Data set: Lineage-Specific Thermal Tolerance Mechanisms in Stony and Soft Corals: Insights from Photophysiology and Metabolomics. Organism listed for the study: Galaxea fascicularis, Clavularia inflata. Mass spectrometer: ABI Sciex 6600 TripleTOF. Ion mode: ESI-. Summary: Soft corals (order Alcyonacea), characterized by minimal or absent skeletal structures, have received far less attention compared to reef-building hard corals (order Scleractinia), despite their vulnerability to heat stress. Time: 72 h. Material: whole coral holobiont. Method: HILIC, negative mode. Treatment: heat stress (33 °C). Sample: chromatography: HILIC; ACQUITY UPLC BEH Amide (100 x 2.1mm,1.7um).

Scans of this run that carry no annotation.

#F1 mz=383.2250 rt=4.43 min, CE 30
114.056 ... 40; 116.077 ... 100; 339.240 ... 34; 383.230 ... 36

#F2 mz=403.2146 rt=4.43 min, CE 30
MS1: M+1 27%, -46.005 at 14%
311.199 ... 95; 343.204 ... 100; 373.208 ... 13; 373.220 ... 39

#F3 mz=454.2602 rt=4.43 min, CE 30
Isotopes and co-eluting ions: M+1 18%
130.062 ... 86; 175.000 ... 100

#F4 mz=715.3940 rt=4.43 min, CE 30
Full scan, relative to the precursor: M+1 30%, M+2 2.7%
685.385 ... 6; 715.401 ... 100

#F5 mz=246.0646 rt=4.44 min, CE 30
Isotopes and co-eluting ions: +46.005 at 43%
86.028 ... 100; 98.979 ... 80; 142.969 ... 64

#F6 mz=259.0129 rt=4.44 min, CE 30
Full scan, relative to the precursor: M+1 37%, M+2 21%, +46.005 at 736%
59.018 ... 100

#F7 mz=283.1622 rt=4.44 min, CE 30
59.014 ... 100; 61.987 ... 20; 130.089 ... 65; 157.031 ... 55; 201.022 ... 39

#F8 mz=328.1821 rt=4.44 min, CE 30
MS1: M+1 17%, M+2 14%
129.101 ... 84; 130.084 ... 76; 142.965 ... 18; 228.055 ... 22; 284.155 ... 100

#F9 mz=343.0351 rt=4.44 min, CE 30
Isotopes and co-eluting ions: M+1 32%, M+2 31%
59.015 ... 38; 130.085 ... 6; 157.037 ... 21; 201.024 ... 100; 201.053 ... 4

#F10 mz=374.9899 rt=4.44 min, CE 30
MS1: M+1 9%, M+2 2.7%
59.015 ... 12; 156.978 ... 2; 156.986 ... 2; 173.012 ... 21; 217.001 ... 100

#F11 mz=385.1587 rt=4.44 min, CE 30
59.014 ... 26; 113.027 ... 16; 147.043 ... 51; 161.010 ... 5; 164.071 ... 100; 201.017 ... 16; 217.007 ... 28

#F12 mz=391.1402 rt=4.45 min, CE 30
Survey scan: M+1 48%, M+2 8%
274.098 ... 100

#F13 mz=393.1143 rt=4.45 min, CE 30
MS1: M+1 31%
159.017 ... 23; 173.984 ... 48; 202.001 ... 77; 217.023 ... 100; 232.052 ... 14

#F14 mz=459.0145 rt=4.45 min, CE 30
59.014 ... 24; 159.017 ... 33; 184.044 ... 21; 298.987 ... 36; 301.031 ... 100; 301.042 ... 18; 317.018 ... 9; 372.963 ... 51

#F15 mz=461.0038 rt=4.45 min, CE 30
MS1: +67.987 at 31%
59.016 ... 10; 201.021 ... 27; 298.996 ... 43; 303.028 ... 43; 400.966 ... 100

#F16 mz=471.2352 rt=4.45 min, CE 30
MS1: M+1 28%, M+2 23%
77.443 ... 6; 154.060 ... 11; 154.069 ... 16; 471.232 ... 100

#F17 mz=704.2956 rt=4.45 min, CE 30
527.056 ... 14; 542.991 ... 100

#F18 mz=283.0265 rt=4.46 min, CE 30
59.014 ... 52; 61.989 ... 100; 92.051 ... 2; 98.027 ... 5; 118.978 ... 3; 149.110 ... 12; 157.035 ... 18; 159.093 ... 4; 177.067 ... 3; 189.103 ... 14; 201.023 ... 19

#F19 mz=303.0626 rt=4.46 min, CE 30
59.012 ... 39; 80.050 ... 6; 100.002 ... 22; 131.043 ... 25; 142.047 ... 9; 152.031 ... 18; 159.015 ... 100; 161.017 ... 64; 182.051 ... 29; 203.023 ... 51; 257.080 ... 69

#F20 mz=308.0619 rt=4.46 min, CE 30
230.031 ... 100

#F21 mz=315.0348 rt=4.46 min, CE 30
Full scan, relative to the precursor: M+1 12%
42.002 ... 27; 59.016 ... 32; 80.965 ... 81; 87.008 ... 13; 161.047 ... 53; 173.010 ... 92; 255.232 ... 100

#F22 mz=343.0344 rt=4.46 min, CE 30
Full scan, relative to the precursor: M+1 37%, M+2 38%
59.015 ... 44; 130.088 ... 5; 157.032 ... 11; 201.025 ... 100; 283.274 ... 3

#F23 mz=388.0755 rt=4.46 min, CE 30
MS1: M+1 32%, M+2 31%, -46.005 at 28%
158.995 ... 17; 344.198 ... 100

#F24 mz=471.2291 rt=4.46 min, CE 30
154.056 ... 22; 236.996 ... 37; 339.197 ... 100

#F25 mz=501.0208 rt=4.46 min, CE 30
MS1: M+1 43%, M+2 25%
201.023 ... 30; 217.002 ... 100; 359.015 ... 54; 359.144 ... 14; 471.250 ... 18

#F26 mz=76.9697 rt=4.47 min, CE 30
59.969 ... 100; 76.967 ... 14; 76.971 ... 21

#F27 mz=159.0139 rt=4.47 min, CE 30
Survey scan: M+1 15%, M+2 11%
59.014 ... 100; 99.929 ... 5; 116.929 ... 7

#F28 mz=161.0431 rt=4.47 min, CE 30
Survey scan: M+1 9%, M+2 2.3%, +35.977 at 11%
41.004 ... 34; 57.034 ... 100; 59.014 ... 66; 73.031 ... 11

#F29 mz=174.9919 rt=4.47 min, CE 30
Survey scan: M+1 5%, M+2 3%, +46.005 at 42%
57.978 ... 4; 59.014 ... 100; 68.996 ... 3; 114.973 ... 6; 131.003 ... 6

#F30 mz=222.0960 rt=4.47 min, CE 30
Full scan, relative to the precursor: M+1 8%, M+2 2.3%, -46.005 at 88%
59.015 ... 100; 100.043 ... 2; 126.057 ... 3

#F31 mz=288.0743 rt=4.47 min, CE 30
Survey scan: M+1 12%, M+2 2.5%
59.015 ... 2; 98.978 ... 4; 130.086 ... 100; 226.039 ... 12

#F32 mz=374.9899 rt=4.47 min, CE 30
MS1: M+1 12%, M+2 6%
59.014 ... 13; 156.978 ... 4; 173.012 ... 17; 217.003 ... 100

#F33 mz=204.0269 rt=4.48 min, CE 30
59.014 ... 100; 60.018 ... 42; 61.988 ... 43; 61.994 ... 11

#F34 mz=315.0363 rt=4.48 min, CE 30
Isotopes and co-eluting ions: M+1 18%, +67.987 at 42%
59.015 ... 89; 80.965 ... 97; 255.233 ... 100

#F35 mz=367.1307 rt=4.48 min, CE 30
58.031 ... 5; 102.019 ... 42; 146.045 ... 100; 187.107 ... 40

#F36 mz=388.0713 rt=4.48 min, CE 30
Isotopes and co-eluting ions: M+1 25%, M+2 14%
159.012 ... 50; 284.043 ... 100

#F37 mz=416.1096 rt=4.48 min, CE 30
113.015 ... 16; 126.026 ... 33; 139.042 ... 12; 156.063 ... 17; 198.071 ... 100; 214.076 ... 5; 224.054 ... 37; 256.076 ... 16; 374.098 ... 61

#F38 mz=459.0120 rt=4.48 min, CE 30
115.050 ... 5; 159.015 ... 35; 201.025 ... 11; 217.000 ... 34; 256.980 ... 8; 301.038 ... 35; 316.999 ... 100; 371.181 ... 5; 372.957 ... 64; 415.151 ... 10; 415.173 ... 16; 415.225 ... 39

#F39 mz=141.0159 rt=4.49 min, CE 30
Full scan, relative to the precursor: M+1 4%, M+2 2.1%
59.015 ... 100

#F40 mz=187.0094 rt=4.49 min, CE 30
59.015 ... 100; 99.008 ... 86; 141.103 ... 52

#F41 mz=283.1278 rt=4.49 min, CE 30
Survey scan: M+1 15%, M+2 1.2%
59.015 ... 17; 61.989 ... 100; 157.032 ... 3; 159.091 ... 3; 189.105 ... 6; 193.100 ... 2; 195.074 ... 3; 201.023 ... 7

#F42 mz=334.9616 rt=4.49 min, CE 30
99.012 ... 13; 143.001 ... 21; 173.963 ... 34; 274.935 ... 100

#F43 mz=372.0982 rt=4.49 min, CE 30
212.078 ... 100

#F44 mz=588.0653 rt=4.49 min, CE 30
288.068 ... 27; 374.988 ... 41; 430.090 ... 65; 446.062 ... 100

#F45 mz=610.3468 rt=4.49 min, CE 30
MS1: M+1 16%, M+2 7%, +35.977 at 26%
426.271 ... 100

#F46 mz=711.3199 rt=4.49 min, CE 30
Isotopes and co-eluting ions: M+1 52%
414.151 ... 83; 596.270 ... 100

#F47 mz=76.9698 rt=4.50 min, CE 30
59.969 ... 100; 76.968 ... 39

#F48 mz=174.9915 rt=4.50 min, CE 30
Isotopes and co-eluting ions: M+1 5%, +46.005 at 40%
59.014 ... 100

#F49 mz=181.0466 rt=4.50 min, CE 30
41.998 ... 61; 59.015 ... 52; 66.007 ... 28; 96.026 ... 100; 138.045 ... 80

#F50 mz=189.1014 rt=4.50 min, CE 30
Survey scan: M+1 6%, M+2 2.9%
59.012 ... 100; 132.093 ... 100

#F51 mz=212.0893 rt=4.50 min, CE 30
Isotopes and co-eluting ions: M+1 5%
59.014 ... 16; 76.969 ... 18; 130.085 ... 100

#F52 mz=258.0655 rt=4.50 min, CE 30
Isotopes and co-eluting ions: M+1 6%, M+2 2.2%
143.120 ... 100

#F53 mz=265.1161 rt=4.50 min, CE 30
59.015 ... 6; 79.956 ... 11; 96.960 ... 100

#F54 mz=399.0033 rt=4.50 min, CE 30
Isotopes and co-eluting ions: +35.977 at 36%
159.017 ... 25; 213.120 ... 6; 272.958 ... 100; 298.993 ... 22; 317.007 ... 31; 355.189 ... 8

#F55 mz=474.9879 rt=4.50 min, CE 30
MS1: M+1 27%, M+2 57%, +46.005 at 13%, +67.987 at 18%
217.002 ... 83; 298.993 ... 16; 317.007 ... 100; 445.237 ... 99

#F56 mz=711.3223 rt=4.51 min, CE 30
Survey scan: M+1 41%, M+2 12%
431.179 ... 7; 596.269 ... 19; 667.317 ... 3; 711.321 ... 100

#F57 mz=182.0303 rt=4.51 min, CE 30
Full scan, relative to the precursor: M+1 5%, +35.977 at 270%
42.000 ... 100; 69.009 ... 28; 84.022 ... 10; 96.024 ... 5; 111.035 ... 19; 112.013 ... 11; 139.035 ... 14

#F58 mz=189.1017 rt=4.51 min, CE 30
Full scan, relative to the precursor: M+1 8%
59.013 ... 100

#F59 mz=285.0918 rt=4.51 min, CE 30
59.015 ... 52; 61.989 ... 100; 63.992 ... 7; 164.986 ... 29; 203.019 ... 16

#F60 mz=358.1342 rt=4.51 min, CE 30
42.001 ... 44; 59.015 ... 26; 138.048 ... 100; 141.017 ... 81; 158.955 ... 43

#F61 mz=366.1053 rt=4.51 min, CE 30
59.014 ... 98; 61.988 ... 100

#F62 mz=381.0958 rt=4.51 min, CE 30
59.016 ... 26; 149.105 ... 38; 217.002 ... 64; 260.962 ... 100

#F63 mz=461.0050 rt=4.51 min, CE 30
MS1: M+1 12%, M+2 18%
159.018 ... 43; 161.014 ... 16; 216.998 ... 13; 217.010 ... 13; 303.024 ... 7; 317.016 ... 23; 318.993 ... 100

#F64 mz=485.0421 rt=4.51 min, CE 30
201.028 ... 100; 343.025 ... 28; 343.043 ... 11; 358.988 ... 11; 441.256 ... 25

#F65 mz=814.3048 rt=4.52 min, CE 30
538.271 ... 5; 704.319 ... 10; 770.295 ... 2; 814.297 ... 100

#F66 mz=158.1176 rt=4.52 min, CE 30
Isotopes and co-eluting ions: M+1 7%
61.988 ... 100

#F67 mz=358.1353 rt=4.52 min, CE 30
59.016 ... 100; 159.017 ... 94

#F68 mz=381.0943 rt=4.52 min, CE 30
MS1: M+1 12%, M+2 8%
59.012 ... 9; 149.105 ... 56; 260.936 ... 37; 260.959 ... 93; 302.978 ... 100

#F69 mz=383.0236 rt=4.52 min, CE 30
114.056 ... 47; 159.012 ... 100; 201.024 ... 37

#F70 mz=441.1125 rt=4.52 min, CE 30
201.029 ... 29; 217.004 ... 100; 323.094 ... 51; 363.069 ... 6; 381.093 ... 59

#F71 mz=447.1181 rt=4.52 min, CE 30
59.012 ... 5; 289.085 ... 100

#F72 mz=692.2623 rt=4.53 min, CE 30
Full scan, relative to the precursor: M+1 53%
474.929 ... 26; 574.259 ... 57; 662.253 ... 100; 662.287 ... 15

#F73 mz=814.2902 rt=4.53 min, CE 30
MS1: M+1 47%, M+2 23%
538.285 ... 100

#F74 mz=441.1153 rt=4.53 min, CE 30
149.110 ... 9; 217.003 ... 100; 303.066 ... 21; 308.063 ... 28; 323.083 ... 40; 348.062 ... 9; 359.013 ... 5; 363.082 ... 14; 381.090 ... 39

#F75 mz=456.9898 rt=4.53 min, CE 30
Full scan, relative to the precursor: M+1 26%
217.004 ... 100; 374.993 ... 26; 440.212 ... 7

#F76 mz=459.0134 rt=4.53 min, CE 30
159.016 ... 23; 201.029 ... 70; 217.003 ... 100; 256.989 ... 20; 301.025 ... 48; 317.003 ... 55; 414.242 ... 25; 415.167 ... 38

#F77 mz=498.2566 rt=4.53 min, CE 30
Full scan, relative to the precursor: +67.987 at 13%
454.223 ... 100; 454.237 ... 24; 498.252 ... 25

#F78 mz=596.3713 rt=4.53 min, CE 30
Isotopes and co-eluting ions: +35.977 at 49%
411.270 ... 100; 428.295 ... 51; 596.375 ... 65

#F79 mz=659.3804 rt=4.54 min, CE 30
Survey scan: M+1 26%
61.987 ... 100; 61.991 ... 50; 596.368 ... 93; 659.372 ... 65

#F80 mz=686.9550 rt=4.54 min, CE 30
222.116 ... 38; 551.997 ... 100

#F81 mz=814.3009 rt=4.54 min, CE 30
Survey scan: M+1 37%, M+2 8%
770.313 ... 4; 814.301 ... 100

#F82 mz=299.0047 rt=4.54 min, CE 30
59.014 ... 69; 156.983 ... 52; 173.006 ... 15; 173.013 ... 100; 216.894 ... 17; 216.996 ... 48

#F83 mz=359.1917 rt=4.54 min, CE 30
59.014 ... 36; 156.980 ... 10; 157.033 ... 2; 173.010 ... 18; 174.981 ... 3; 201.026 ... 17; 217.003 ... 100; 280.993 ... 2; 298.993 ... 4

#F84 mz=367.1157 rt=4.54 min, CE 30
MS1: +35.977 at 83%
61.985 ... 6; 113.025 ... 8; 130.082 ... 25; 157.035 ... 27; 187.102 ... 100; 241.011 ... 45

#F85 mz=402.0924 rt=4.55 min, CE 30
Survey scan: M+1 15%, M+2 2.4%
44.014 ... 6; 61.988 ... 87; 83.010 ... 5; 139.035 ... 10; 184.056 ... 100; 217.009 ... 21; 219.985 ... 8; 242.061 ... 20; 298.023 ... 5; 402.093 ... 40

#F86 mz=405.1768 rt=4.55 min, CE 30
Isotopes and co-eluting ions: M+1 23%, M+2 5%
110.060 ... 8; 143.044 ... 19; 147.049 ... 28; 217.135 ... 34; 234.118 ... 12; 261.119 ... 100; 261.137 ... 38; 331.174 ... 42

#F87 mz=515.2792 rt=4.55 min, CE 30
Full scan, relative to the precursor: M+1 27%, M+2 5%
471.258 ... 64; 485.256 ... 65; 485.273 ... 65; 515.275 ... 100

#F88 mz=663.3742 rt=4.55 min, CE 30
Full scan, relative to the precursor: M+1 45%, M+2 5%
603.182 ... 10; 619.339 ... 100

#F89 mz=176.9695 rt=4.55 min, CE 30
43.023 ... 46; 59.015 ... 100; 73.031 ... 72; 76.971 ... 16

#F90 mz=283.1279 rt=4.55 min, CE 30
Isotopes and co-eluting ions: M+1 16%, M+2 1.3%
59.015 ... 25; 61.989 ... 100; 98.023 ... 8; 149.107 ... 19; 150.056 ... 5; 154.018 ... 15; 156.065 ... 8; 159.091 ... 28; 160.070 ... 6; 171.089 ... 16; 177.100 ... 7; 189.101 ... 58; 195.077 ... 13; 201.026 ... 18

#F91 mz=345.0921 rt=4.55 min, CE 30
59.014 ... 59; 201.019 ... 58; 203.022 ... 100
